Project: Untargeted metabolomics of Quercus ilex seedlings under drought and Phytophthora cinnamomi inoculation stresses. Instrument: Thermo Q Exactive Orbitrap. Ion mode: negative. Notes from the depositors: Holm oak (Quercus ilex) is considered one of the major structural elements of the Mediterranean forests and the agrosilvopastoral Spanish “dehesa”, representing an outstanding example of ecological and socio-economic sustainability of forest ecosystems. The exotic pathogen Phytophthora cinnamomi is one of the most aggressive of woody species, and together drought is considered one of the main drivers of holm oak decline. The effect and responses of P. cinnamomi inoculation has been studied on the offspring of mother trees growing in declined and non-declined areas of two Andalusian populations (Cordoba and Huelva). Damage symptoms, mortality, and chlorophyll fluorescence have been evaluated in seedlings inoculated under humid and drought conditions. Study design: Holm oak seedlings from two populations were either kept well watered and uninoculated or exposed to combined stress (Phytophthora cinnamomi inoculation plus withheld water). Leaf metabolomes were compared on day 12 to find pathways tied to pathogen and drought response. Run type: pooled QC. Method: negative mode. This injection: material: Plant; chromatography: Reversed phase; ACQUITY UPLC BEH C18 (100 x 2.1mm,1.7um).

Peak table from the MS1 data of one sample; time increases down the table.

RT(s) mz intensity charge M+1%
477 493.2466 7.5e5 1 29
477 477.2335 6.9e5 - -
477 645.2735 6.9e5 1 25
477 459.2723 6.1e5 - -
477 145.9306 5.6e5 - -
478 567.3376 1.4e6 1 33
478 853.1587 1.0e6 1 49
478 557.2593 8.3e5 1 36
478 397.2719 7.6e5 - -
478 481.2074 5.7e5 - -
478 607.2750 4.9e5 - -
478 273.2068 4.9e5 - -
478 563.3060 4.9e5 - -
478 635.3261 4.5e5 1 30
479 451.1967 3.7e6 1 27
479 577.2642 1.3e6 1 32
479 403.1967 5.9e5 1 18
479 497.2012 4.6e5 - -
479 691.2962 4.3e5 - -
480 305.0813 7.4e5 - -
480 113.5548 6.9e5 - -
481 193.0866 1.6e6 - -
481 483.2440 7.6e5 - -
481 307.0793 7.6e5 - -
481 565.3218 4.3e5 1 31
481 249.1103 2.8e6 - -
481 183.1387 1.2e6 - -
481 797.1712 8.7e5 1 40
481 317.0976 8.2e5 - -
481 495.2443 6.4e5 - -
481 637.3220 5.1e5 1 37
481 509.2378 4.6e5 - -
481 113.5531 4.5e5 - -
482 555.2227 1.1e6 - -
482 601.2277 5.6e5 - -
483 551.3426 1.0e6 - -
484 601.3220 3.1e6 1 31
484 310.1630 1.5e6 - -
484 549.2541 1.2e6 1 29
484 511.2539 9.7e5 1 33
